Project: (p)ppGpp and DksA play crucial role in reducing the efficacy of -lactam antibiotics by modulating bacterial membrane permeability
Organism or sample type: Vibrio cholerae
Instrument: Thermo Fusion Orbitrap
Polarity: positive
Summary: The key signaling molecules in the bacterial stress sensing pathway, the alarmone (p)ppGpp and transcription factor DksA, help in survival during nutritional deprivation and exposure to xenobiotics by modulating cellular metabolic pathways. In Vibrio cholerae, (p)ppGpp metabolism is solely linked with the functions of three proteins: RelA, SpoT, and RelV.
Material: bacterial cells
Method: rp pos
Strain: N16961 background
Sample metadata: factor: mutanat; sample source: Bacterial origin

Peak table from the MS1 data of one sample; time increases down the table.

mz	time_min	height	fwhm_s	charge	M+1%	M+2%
141.0910	2.23	1.1e4	35	-	-	-
188.1156	2.23	1.0e4	16	-	-	-
156.9808	2.23	8.8e3	9	-	-	-
75.0806	2.23	7.1e3	145	-	-	-
520.1390	2.23	3.8e3	27	-	-	-
143.1431	2.26	2.1e4	183	-	-	-
85.0649	2.26	1.6e4	221	-	-	-
159.1380	2.26	1.4e4	202	-	-	-
255.2683	2.26	1.3e4	179	-	-	-
122.0682	2.26	9.5e3	172	-	-	-
149.0449	2.26	9.2e3	140	-	-	-
256.9905	2.26	7.5e3	11	-	-	-
93.0128	2.26	4.8e3	147	-	-	-
101.0962	2.29	2.7e4	190	-	-	-
130.9652	2.29	1.7e4	25	-	-	-
229.2162	2.29	9.7e3	168	-	-	-
183.1014	2.29	8.7e3	18	-	-	-
424.1022	2.29	8.1e3	23	-	-	-
299.0855	2.29	4.4e3	14	-	-	-
171.1016	2.32	6.5e3	117	-	-	-
249.0541	2.32	6.0e3	9	-	-	-
143.0816	2.32	4.3e3	11	-	-	-
125.0428	2.32	3.5e3	16	-	-	-
429.0889	2.35	1.8e4	392	-	-	-
86.9929	2.35	1.5e4	128	-	-	-
132.9983	2.35	9.8e3	80	-	-	-
348.0705	2.35	8.9e3	23	-	-	-
79.0544	2.35	7.4e3	154	-	-	-
203.1795	2.35	7.1e3	106	-	-	-
225.1851	2.35	6.4e3	124	-	-	-
302.1719	2.35	5.6e3	21	-	-	-
153.0547	2.35	4.5e3	27	-	-	-
131.9505	2.35	3.9e3	7	-	-	-
362.1388	2.35	3.7e3	12	-	-	-
96.0890	2.35	3.6e3	44	-	-	-
173.0792	2.35	3.2e3	23	-	-	-
105.9349	2.38	4.9e3	48	-	-	-
142.9386	2.38	4.7e3	106	-	-	-
243.1956	2.38	4.6e3	18	-	-	-
117.1023	2.38	3.8e3	23	-	-	-
242.2196	2.38	3.7e3	28	-	-	-
305.2518	2.38	3.0e3	14	-	-	-
464.1434	2.41	9.8e3	305	-	-	-
108.0809	2.41	8.8e3	119	-	-	-
167.9716	2.41	6.8e3	87	-	-	-
313.2738	2.41	5.8e3	101	-	-	-
147.0139	2.41	3.7e3	14	-	-	-
143.0340	2.41	3.6e3	28	-	-	-
116.0166	2.41	3.1e3	9	-	-	-
113.0347	2.44	2.4e4	19	-	-	-
271.2632	2.44	1.8e4	197	-	-	-
184.9693	2.44	9.8e3	23	-	-	-
298.0861	2.44	9.3e3	167	-	-	-
116.1071	2.44	5.5e3	214	-	-	-
189.0006	2.44	4.5e3	27	-	-	-
280.0968	2.44	4.3e3	37	-	-	-
594.1582	2.44	4.2e3	32	-	-	-
122.0894	2.44	3.9e3	14	-	-	-
115.0390	2.47	6.1e3	21	-	-	-
431.0682	2.47	5.3e3	96	-	-	-
329.0293	2.47	4.9e3	9	-	-	-
267.0588	2.50	1.8e4	12	-	-	-
99.1170	2.50	1.7e4	314	-	-	-
152.9975	2.50	1.4e4	105	-	-	-
245.0769	2.50	1.4e4	12	-	-	-
167.1067	2.50	1.2e4	119	-	-	-
173.1536	2.50	7.4e3	182	-	-	-
193.1223	2.50	6.9e3	96	-	-	-
270.2509	2.50	4.6e3	57	-	-	-
95.0493	2.50	4.4e3	37	-	-	-
278.2328	2.50	4.3e3	25	-	-	-
334.1888	2.50	3.7e3	12	-	-	-
179.1795	2.50	3.4e3	23	-	-	-
128.0194	2.50	3.3e3	14	-	-	-
105.0034	2.52	2.3e4	131	-	-	-
141.0909	2.52	1.2e4	16	-	-	-
135.9454	2.52	9.7e3	53	-	-	-
163.0182	2.52	8.1e3	179	-	-	-
146.9376	2.52	6.0e3	119	-	-	-
181.0712	2.52	4.1e3	14	-	-	-
256.1601	2.52	3.7e3	12	-	-	-
245.9489	2.52	3.6e3	37	-	-	-
200.9724	2.52	3.0e3	11	-	-	-
141.1638	2.55	3.1e4	381	-	-	-
374.0976	2.55	3.0e4	197	-	-	-
120.9809	2.55	2.3e4	147	-	-	-
285.2788	2.55	1.8e4	128	1	22	-
82.0734	2.55	1.6e4	308	-	-	-
129.0547	2.55	6.5e3	94	-	-	-
97.0077	2.55	5.5e3	76	-	-	-
289.2375	2.55	5.2e3	23	-	-	-
431.0860	2.55	5.0e3	35	-	-	-
272.2667	2.55	4.6e3	19	-	-	-
394.3471	2.55	4.6e3	97	-	-	-
72.0809	2.55	4.5e3	32	-	-	-
191.1794	2.55	4.4e3	50	-	-	-
609.0926	2.55	4.3e3	25	-	-	-
313.2140	2.55	4.2e3	28	-	-	-
223.0965	2.55	4.0e3	21	-	-	-
203.1067	2.55	3.9e3	11	-	-	-
111.0554	2.55	3.8e3	16	-	-	-
267.2683	2.55	3.6e3	18	-	-	-
201.1122	2.55	3.3e3	28	-	-	-
95.0605	2.55	3.1e3	18	-	-	-
84.0890	2.55	3.1e3	16	-	-	-
163.0390	2.55	3.0e3	9	-	-	-
118.9427	2.58	2.7e4	122	-	-	-
90.9478	2.58	9.6e3	120	-	-	-
374.1033	2.58	8.4e3	67	-	-	-
195.1380	2.58	6.3e3	119	-	-	-
428.3819	2.58	5.7e3	30	-	-	-
139.1393	2.58	4.4e3	16	-	-	-
250.2013	2.58	3.9e3	50	-	-	-
113.0190	2.58	3.5e3	21	-	-	-
165.0546	2.61	2.9e4	12	-	-	-
136.0757	2.61	1.8e4	12	-	-	-
164.9481	2.61	8.3e3	89	-	-	-
284.2666	2.61	7.8e3	158	-	-	-
217.1071	2.61	7.0e3	156	-	-	-
194.1621	2.61	5.9e3	96	-	-	-
107.9669	2.61	4.8e3	32	-	-	-
163.0754	2.61	4.5e3	34	-	-	-
146.9740	2.61	4.2e3	41	-	-	-
203.1431	2.61	3.8e3	16	-	-	-
143.9969	2.61	3.8e3	23	-	-	-
209.1900	2.64	8.7e3	512	-	-	-
235.2461	2.64	8.1e3	181	-	-	-
123.0442	2.64	7.7e3	39	-	-	-
193.0287	2.64	6.8e3	190	-	-	-
321.3194	2.64	4.9e3	19	-	-	-
145.0347	2.64	4.5e3	14	-	-	-
203.0591	2.64	3.9e3	14	-	-	-
219.2108	2.64	3.7e3	21	-	-	-
251.2007	2.64	3.4e3	9	-	-	-
157.1587	2.67	1.8e4	204	-	-	-
205.0641	2.67	1.4e4	9	-	-	-
535.1884	2.67	1.0e4	19	-	-	-
143.1180	2.67	9.7e3	9	-	-	-
183.1014	2.67	8.3e3	21	-	-	-
187.1693	2.67	5.0e3	105	-	-	-
236.1727	2.67	3.7e3	30	-	-	-
257.2475	2.70	2.7e4	159	-	-	-
225.0605	2.70	2.2e4	175	-	-	-
110.1047	2.70	7.6e3	39	-	-	-
297.2789	2.70	5.9e3	37	-	-	-
161.9696	2.70	5.7e3	106	-	-	-
225.1486	2.70	4.6e3	25	-	-	-
152.0165	2.70	4.3e3	28	-	-	-
442.3012	2.70	3.8e3	34	-	-	-
113.9638	2.70	3.7e3	16	-	-	-
158.1257	2.70	3.0e3	25	-	-	-
269.2115	2.73	1.6e4	457	-	-	-
227.2370	2.73	1.1e4	191	-	-	-
274.1761	2.73	8.8e3	14	-	-	-
357.0670	2.73	8.8e3	181	-	-	-
239.2370	2.73	7.5e3	120	-	-	-
375.1015	2.73	6.1e3	78	-	-	-
173.0809	2.73	4.2e3	14	-	-	-
113.0234	2.73	3.6e3	30	-	-	-
137.1074	2.73	3.3e3	14	-	-	-
124.1203	2.73	3.1e3	14	-	-	-
130.9652	2.76	1.8e4	23	-	-	-
299.0793	2.76	1.7e4	190	-	-	-
237.2213	2.76	1.1e4	488	-	-	-
149.1325	2.76	7.1e3	252	-	-	-
140.0319	2.76	4.6e3	32	-	-	-
175.1482	2.76	4.5e3	51	-	-	-
239.1490	2.76	3.9e3	14	-	-	-
313.1985	2.76	3.2e3	27	-	-	-
292.2201	2.76	2.6e3	9	-	-	-
129.1275	2.79	3.1e4	463	-	-	-
115.1119	2.79	2.5e4	188	-	-	-
97.1013	2.79	2.0e4	214	-	-	-
136.9532	2.79	1.5e4	113	-	-	-
134.9869	2.79	1.5e4	105	-	-	-
133.1012	2.79	1.1e4	16	-	-	-
163.9403	2.79	9.3e3	50	-	-	-
430.0887	2.79	7.3e3	50	-	-	-
118.0500	2.79	6.6e3	92	-	-	-
213.2325	2.79	5.6e3	12	-	-	-
179.1066	2.79	5.2e3	25	-	-	-
142.1672	2.79	4.8e3	11	-	-	-
139.0390	2.79	4.3e3	11	-	-	-
251.2370	2.79	4.0e3	12	-	-	-
149.9611	2.82	3.1e4	147	-	-	-
185.1649	2.82	1.9e4	12	-	-	-
167.0554	2.82	1.2e4	138	-	-	-
185.1900	2.82	1.1e4	179	-	-	-
225.2213	2.82	8.0e3	223	-	-	-
84.0809	2.82	5.7e3	172	-	-	-
131.1067	2.82	5.6e3	156	-	-	-
253.2526	2.82	5.5e3	174	-	-	-
383.1677	2.82	5.2e3	27	-	-	-
97.0285	2.82	4.9e3	66	-	-	-
136.1050	2.82	4.7e3	41	-	-	-
148.0605	2.82	3.7e3	43	-	-	-
156.1464	2.85	7.4e3	71	-	-	-
237.1847	2.85	5.5e3	35	-	-	-
267.1956	2.85	3.6e3	14	-	-	-
299.1003	2.88	8.2e3	11	-	-	-
